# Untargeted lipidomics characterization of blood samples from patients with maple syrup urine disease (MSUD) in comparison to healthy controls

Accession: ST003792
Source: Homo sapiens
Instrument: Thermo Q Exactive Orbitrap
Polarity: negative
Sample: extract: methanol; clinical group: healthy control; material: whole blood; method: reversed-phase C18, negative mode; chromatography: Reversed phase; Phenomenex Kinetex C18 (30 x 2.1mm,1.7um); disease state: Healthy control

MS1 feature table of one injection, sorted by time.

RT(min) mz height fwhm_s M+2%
2.19 489.2775 1.2e5 2 -
2.19 652.3832 7.3e4 3 -
2.19 822.4096 4.4e4 2 -
2.19 838.4039 4.4e4 2 -
2.19 583.5132 3.8e4 3 -
2.19 276.9175 2.9e4 3 -
2.19 318.1581 2.2e4 4 -
2.19 331.1398 1.7e4 9 -
2.20 670.0378 9.9e4 3 -
2.20 973.6267 9.8e4 2 -
2.20 443.3017 7.4e4 10 -
2.20 774.5658 6.8e4 3 -
2.20 836.4254 6.3e4 3 -
2.20 390.2685 5.5e4 2 -
2.20 325.2748 4.0e4 7 -
2.20 599.3786 3.6e4 13 -
2.20 287.9941 2.3e4 17 -
2.20 890.5752 1.9e4 6 -
2.20 225.1128 1.9e4 12 -
2.20 264.1605 1.9e4 6 -
2.20 416.3103 1.8e4 13 -
2.20 136.0753 1.4e4 6 -
2.21 662.3654 1.8e5 3 -
2.21 1102.7131 9.4e4 2 -
2.21 582.3419 8.8e4 3 -
2.21 682.3942 7.6e4 2 -
2.21 342.2472 7.3e4 3 -
2.21 556.3183 4.4e4 2 -
2.21 463.3432 3.8e4 7 -
2.21 439.3428 3.8e4 5 -
2.21 520.3856 3.4e4 4 -
2.21 722.3738 2.7e4 4 -
2.21 610.3726 2.6e4 5 -
2.21 165.0182 2.5e4 37 -
2.21 257.1392 1.9e4 18 -
2.21 197.0812 1.6e4 4 -
2.21 535.4008 1.5e4 6 -
2.21 664.3455 1.5e4 4 -
2.22 550.3148 7.6e4 4 -
2.22 804.4003 6.5e4 2 -
2.22 1146.7119 2.2e4 2 -
2.23 630.3777 1.5e5 3 -
2.23 307.2643 9.8e4 3 -
2.23 598.3731 8.7e4 3 -
2.23 510.3796 5.8e4 2 -
2.23 271.1188 2.0e4 17 -
2.23 215.1648 1.8e4 4 -
2.23 142.9236 1.7e4 12 -
2.23 141.0179 1.4e4 7 -
2.23 225.1491 1.2e4 5 -
2.24 560.2973 1.2e5 3 -
2.24 613.3958 5.3e4 12 -
2.24 999.6423 4.8e4 4 -
2.24 351.2030 3.1e4 12 -
2.24 361.2600 2.3e4 4 -
2.24 1137.6408 1.9e4 3 82
2.24 239.1286 1.5e4 31 -
2.25 650.3674 1.8e5 4 -
2.25 437.2675 1.4e5 3 -
2.25 464.3142 5.1e4 2 -
2.25 581.2877 4.9e4 5 -
2.25 387.0263 4.8e4 6 -
2.25 725.3883 3.7e4 3 -
2.25 751.4396 3.2e4 2 -
2.25 469.0289 2.7e4 15 -
2.25 565.4468 1.8e4 4 -
2.25 317.1608 1.2e4 4 -
2.26 386.2734 1.4e5 6 -
2.26 466.3296 1.0e5 2 -
2.26 325.1660 6.0e4 6 -
2.26 496.3046 4.7e4 3 -
2.26 651.3408 4.6e4 7 -
2.26 1162.6417 2.2e4 3 -
2.26 608.3576 2.0e4 5 -
2.26 676.2253 1.6e4 5 -
2.26 495.3294 1.4e4 3 -
2.26 172.1414 1.2e4 3 -
2.26 192.0658 1.1e4 3 -
2.27 171.5849 1.6e5 3 -
2.27 609.4381 5.6e4 3 -
2.27 421.3323 5.1e4 7 -
2.27 511.4003 3.7e4 5 -
2.27 170.3138 3.5e4 3 -
2.27 506.2466 2.9e4 6 -
2.27 916.5187 1.9e4 5 -
2.27 150.0548 1.3e4 8 -
2.28 513.4156 9.3e4 3 -
2.28 139.0057 1.4e4 5 -
2.28 174.9330 1.4e4 12 -
2.28 167.1066 1.2e4 7 -
2.29 421.2450 1.8e5 3 -
2.29 207.5544 1.6e5 3 -
2.29 339.2534 1.0e5 2 -
2.29 325.2379 9.2e4 3 -
2.29 375.2210 7.4e4 3 -
2.29 493.3525 6.3e4 3 -
2.29 678.3989 5.4e4 4 -
2.29 287.1138 4.8e4 5 -
2.29 194.9050 4.1e4 6 -
2.29 211.1082 2.5e4 7 -
2.29 195.1384 2.1e4 9 -
2.29 132.8664 2.1e4 17 -
2.29 145.0970 1.5e4 10 -
2.31 379.1576 2.0e5 3 -
2.31 443.2391 1.3e5 3 -
2.31 573.4519 1.2e5 3 -
2.31 341.3066 1.0e5 3 -
2.31 894.4027 9.6e4 3 -
2.31 224.0273 8.0e4 3 -
2.31 149.0083 7.5e4 4 -
2.31 225.0248 7.4e4 3 -
2.31 456.1942 7.2e4 3 -
2.31 241.0558 6.8e4 2 -
2.31 564.3669 6.3e4 3 -
2.31 364.2103 6.1e4 3 -
2.31 455.1944 5.5e4 3 -
2.31 235.9787 4.6e4 8 -
2.31 136.8903 4.5e4 4 -
2.31 534.4083 3.8e4 9 -
2.31 786.4916 3.6e4 3 -
2.31 212.1286 3.4e4 6 -
2.31 203.0288 3.2e4 115 -
2.31 520.4087 3.2e4 14 -
2.31 892.5174 3.1e4 7 -
2.31 248.0800 3.0e4 13 -
2.31 261.0977 2.9e4 6 -
2.31 160.9727 2.2e4 12 -
2.31 149.0597 1.8e4 90 -
2.32 466.2939 1.9e5 4 -
2.32 504.3098 1.2e5 4 -
2.32 534.3203 4.1e4 2 -
2.32 306.1345 2.4e4 7 -
2.32 211.0970 2.3e4 14 -
2.32 313.1750 1.9e4 12 -
2.32 209.1178 1.8e4 10 -
2.33 332.1738 1.4e5 5 -
2.33 471.3324 9.1e4 3 -
2.33 146.9647 6.5e4 9 -
2.33 898.5082 4.3e4 14 -
2.33 159.1016 2.1e4 120 -
2.33 213.1127 1.8e4 39 -
2.33 589.4472 1.7e4 10 -
2.33 215.1647 1.4e4 4 -
2.33 665.3554 1.7e5 5 -
2.33 433.3322 1.3e5 5 -
2.33 594.3777 6.7e4 3 -
2.33 519.4056 4.7e4 5 -
2.33 690.3993 4.6e4 2 -
2.33 494.3935 2.8e4 5 -
2.33 239.0956 2.3e4 11 -
2.33 914.5028 2.2e4 13 -
2.33 417.2112 2.0e4 3 -
2.33 497.1678 1.8e4 3 -
2.33 238.9125 1.8e4 12 -
2.33 315.1813 1.7e4 4 -
2.33 353.2158 1.1e4 2 -
2.34 552.3671 3.5e4 4 -
2.34 641.4264 3.0e4 8 -
2.34 906.5015 1.7e4 4 -
2.35 464.3158 1.8e5 3 -
2.35 802.5965 3.7e4 3 -
2.35 411.2519 2.6e4 3 -
2.35 549.3436 2.4e4 2 -
2.35 158.1175 2.4e4 2 -
2.35 544.3008 2.1e4 3 -
2.35 632.3939 1.8e4 3 -
2.35 146.0234 1.5e4 2 -
2.35 157.0345 1.4e4 4 -
2.35 920.5497 1.4e4 4 -
2.36 426.3590 9.7e4 3 -
2.36 442.3901 6.6e4 3 -
2.36 285.2709 5.3e4 3 -
2.36 283.2478 1.9e4 2 -
2.36 162.0477 1.6e4 4 -
2.36 431.3166 1.5e4 3 -
2.37 708.4458 1.4e5 3 -
2.37 594.3417 5.2e4 2 -
2.37 375.2752 2.4e4 4 -
2.37 236.9921 2.1e4 4 -
2.37 297.0472 1.7e4 4 -
2.37 301.1296 1.4e4 4 -
2.38 890.5038 7.0e4 8 -
2.38 592.3979 5.8e4 2 -
2.38 1103.5970 4.0e4 2 -
2.38 916.5199 2.3e4 3 -
2.38 872.5657 1.6e4 3 -
2.39 309.2799 1.3e5 4 -
2.39 562.3520 6.6e4 2 -
2.39 554.3827 5.7e4 2 -
2.39 327.2905 5.3e4 2 -
2.39 391.3166 3.5e4 8 -
2.39 844.4973 2.7e4 7 -
2.39 857.5023 2.2e4 2 -
2.40 447.3479 1.9e5 6 -
2.40 485.3481 1.4e5 4 -
2.40 612.3888 9.0e4 3 -
2.40 739.5009 9.0e4 5 -
2.40 584.3576 8.3e4 3 -
2.40 145.5954 7.9e4 3 -
2.40 381.3372 5.5e4 7 -
2.40 159.0651 5.5e4 52 -
2.40 655.4417 4.9e4 3 -
2.40 159.0287 4.5e4 8 -
2.40 202.0287 2.6e4 7 -
2.40 171.0653 2.4e4 33 -
2.41 365.2185 2.0e5 18 -
2.41 558.3326 1.4e5 3 -
2.41 870.4012 1.3e5 3 -
2.41 306.1343 1.0e5 3 -
2.41 413.2218 7.0e4 3 -
2.41 185.0810 6.8e4 65 -
2.41 488.3141 6.1e4 3 -
2.41 621.4027 5.9e4 3 -
2.41 227.0923 5.5e4 10 -
2.41 199.0968 5.2e4 11 -
2.41 225.1185 5.2e4 3 -
2.41 277.1836 5.1e4 6 -
2.41 435.3479 4.9e4 6 -
2.41 423.3476 4.8e4 9 -
2.41 560.3333 4.5e4 7 -
2.41 201.1125 4.4e4 43 -
2.41 166.0862 4.1e4 3 -
2.41 153.0909 4.0e4 16 -
2.41 339.1824 3.9e4 4 -
2.41 397.3319 3.5e4 5 -
2.41 141.0908 3.2e4 4 -
2.41 155.1065 3.1e4 4 -
2.41 151.0388 2.9e4 33 -
2.41 203.0287 2.4e4 9 -
2.43 549.4294 1.6e5 3 -
2.43 615.4578 1.4e5 3 -
2.43 419.2391 1.2e5 3 -
2.43 351.2206 1.2e5 3 -
2.43 266.9300 1.1e5 3 -
2.43 301.2384 1.1e5 3 -
2.43 431.1943 1.0e5 3 -
2.43 680.4146 8.3e4 4 -
2.43 417.3398 8.1e4 4 -
2.43 173.0444 6.1e4 5 -
2.43 243.1597 5.8e4 7 -
2.43 353.3059 5.5e4 5 -
2.43 259.1186 5.4e4 12 -
2.43 229.1444 5.2e4 8 -
2.43 245.1026 5.2e4 13 -
2.43 219.0867 5.1e4 9 -
2.43 287.9938 4.9e4 6 -
2.43 241.1080 4.6e4 12 -
2.43 183.1017 4.6e4 76 -
2.43 315.1455 4.5e4 6 -
2.43 187.0603 4.5e4 9 -
2.43 217.1073 4.5e4 5 -
2.43 627.4107 4.2e4 3 -
2.43 469.0289 4.1e4 7 -
2.43 131.0335 3.7e4 11 -
2.43 215.1278 3.5e4 5 -
2.43 183.0653 3.2e4 5 -
2.43 161.0808 2.2e4 7 -
2.44 435.3147 1.4e5 4 -
2.44 1003.6728 1.2e5 4 -
2.44 900.5240 6.7e4 12 -
2.44 411.3479 5.5e4 11 -
2.44 227.1284 4.9e4 20 -
2.44 370.2782 4.4e4 2 -
2.44 826.4877 4.0e4 13 -
2.44 242.1761 3.4e4 14 -
2.44 169.1223 2.6e4 15 -
2.44 167.1066 2.5e4 5 -
2.45 866.5757 1.5e5 3 -
2.45 591.4635 1.4e5 7 -
2.45 949.5280 9.2e4 5 -
2.45 491.3744 9.0e4 5 -
2.45 567.4627 6.0e4 10 -
2.45 432.1927 5.5e4 3 -
2.45 213.0764 3.2e4 37 -
2.45 499.3641 1.4e5 6 -
2.45 578.3461 1.1e5 4 -
2.45 473.3634 1.0e5 5 -
2.45 902.5394 9.1e4 7 -
2.45 818.4821 4.7e4 6 -
2.45 217.0390 2.4e4 12 -
2.47 355.2854 1.9e5 4 -
2.47 669.4585 1.1e5 3 -
2.47 904.5556 1.1e5 7 -
2.48 671.2678 1.9e5 3 21
2.48 864.5606 1.9e5 5 -
2.48 506.3252 1.5e5 3 -
2.48 425.3633 1.3e5 3 -
2.48 802.4877 1.2e5 15 -
2.48 804.6115 9.1e4 3 -
2.48 257.1029 7.1e4 42 -
2.48 872.4931 6.7e4 10 -
2.48 160.9727 4.0e4 32 -
2.48 191.1069 3.5e4 21 -
2.48 197.1176 2.7e4 16 -
2.48 127.0386 2.4e4 17 -
2.49 203.7732 1.9e5 3 -
2.49 423.2603 1.6e5 3 -
2.49 896.4177 1.3e5 3 -
2.49 327.2540 1.2e5 3 -
2.49 461.3307 1.1e5 4 -
2.49 341.2700 1.1e5 6 -
2.49 424.2628 1.1e5 2 -
2.49 559.4704 9.9e4 3 -
2.49 493.3897 9.4e4 4 -
2.49 882.5131 8.5e4 6 -
2.49 425.1853 7.0e4 8 -
2.49 439.2375 6.2e4 3 -
2.49 159.9776 6.0e4 4 -
2.49 378.2409 5.7e4 4 -
2.49 141.0182 5.2e4 3 -
2.49 656.4746 5.2e4 5 -
2.49 519.4056 4.9e4 4 -
2.49 135.0439 4.9e4 141 -
2.49 844.4964 4.7e4 5 -
2.49 239.0956 3.6e4 8 -
2.49 672.1882 3.3e4 19 -
2.49 219.1751 3.1e4 6 -
2.49 164.0707 3.1e4 11 -
2.50 377.2366 1.3e5 3 -
2.50 449.3633 1.2e5 10 -
2.50 933.5344 1.2e5 6 -
2.50 587.4529 1.2e5 4 -
2.50 445.2542 1.0e5 4 -
2.50 473.2190 7.9e4 29 -
2.50 884.5289 7.0e4 11 -
2.50 769.5078 6.4e4 3 -
2.50 366.2262 6.3e4 3 -
2.50 1049.0096 6.1e4 3 -
2.50 299.1489 5.9e4 4 -
2.50 227.1648 5.4e4 78 -
2.50 341.2051 4.9e4 5 -
2.50 136.8902 4.6e4 8 -
2.50 443.3557 4.5e4 3 -
2.50 475.3217 4.3e4 5 -
2.50 931.5192 4.1e4 6 -
2.50 327.2329 3.8e4 32 -
2.51 339.2330 9.6e4 4 -
2.51 365.1642 7.2e4 12 -
2.51 800.4718 3.6e4 7 -
2.51 494.3616 3.0e4 3 -
2.51 143.0336 2.9e4 38 -
2.51 131.0699 2.8e4 14 -
2.51 134.0458 2.2e4 27 -
2.52 596.3935 1.6e5 3 -
2.52 313.0783 1.6e5 4 -
2.52 828.5031 1.2e5 7 -
2.52 607.3846 1.1e5 2 -
2.52 703.4555 1.1e5 3 -
2.52 224.0272 6.4e4 6 -
2.52 225.0246 5.5e4 4 -
2.52 633.1760 3.1e4 9 -
2.53 856.4981 1.6e5 10 -
2.53 706.8816 1.3e5 2 -
2.53 573.4524 1.2e5 6 -
2.53 562.3515 1.1e5 3 -
2.53 594.4144 7.0e4 3 -
2.53 250.1447 6.0e4 4 -
2.53 240.0585 3.8e4 7 -
2.53 185.1109 1.9e4 7 -
2.55 505.3358 1.3e5 3 -
2.55 546.3180 7.5e4 2 -
2.55 861.5322 4.3e4 8 -
2.55 283.0286 3.1e4 9 -
2.55 401.2908 2.4e4 4 -
2.55 457.3172 1.9e4 8 -
2.55 347.0400 1.8e4 8 -
2.55 162.0477 1.7e4 6 -
2.55 301.1295 1.5e4 4 -
2.56 888.5608 1.7e5 13 -
2.56 890.5753 1.3e5 9 -
2.56 886.5453 1.1e5 12 -
2.56 351.2517 8.8e4 4 -
2.56 599.5443 7.3e4 3 -
2.56 475.3793 5.9e4 5 -
2.56 775.5612 3.7e4 4 -
2.56 880.4970 2.2e4 6 -
2.56 172.1049 1.9e4 7 -
2.56 863.5485 1.8e4 4 -
2.56 323.2207 1.4e4 5 -
2.57 736.4777 1.1e5 4 -
2.57 719.8898 7.9e4 3 -
2.57 435.3482 2.1e4 4 -
2.57 187.0091 2.0e4 7 -
2.58 786.4929 1.7e5 12 29
2.58 490.3304 1.0e5 3 -
2.58 455.2838 6.8e4 2 -
2.58 840.5024 6.5e4 12 -
2.58 360.1931 6.3e4 3 -
2.58 357.2802 5.2e4 4 -
2.58 521.4209 4.5e4 13 -
2.58 361.2959 4.0e4 5 -
2.58 514.4112 3.6e4 2 -
2.58 404.2676 3.5e4 6 -
2.58 463.0119 3.4e4 9 -
2.58 1014.6097 2.0e4 4 -
2.58 857.5380 1.8e4 6 -
2.58 270.2157 1.4e4 6 -
2.59 495.4057 1.4e5 5 -
2.59 477.3585 6.5e4 3 -
2.59 620.4293 4.6e4 2 -
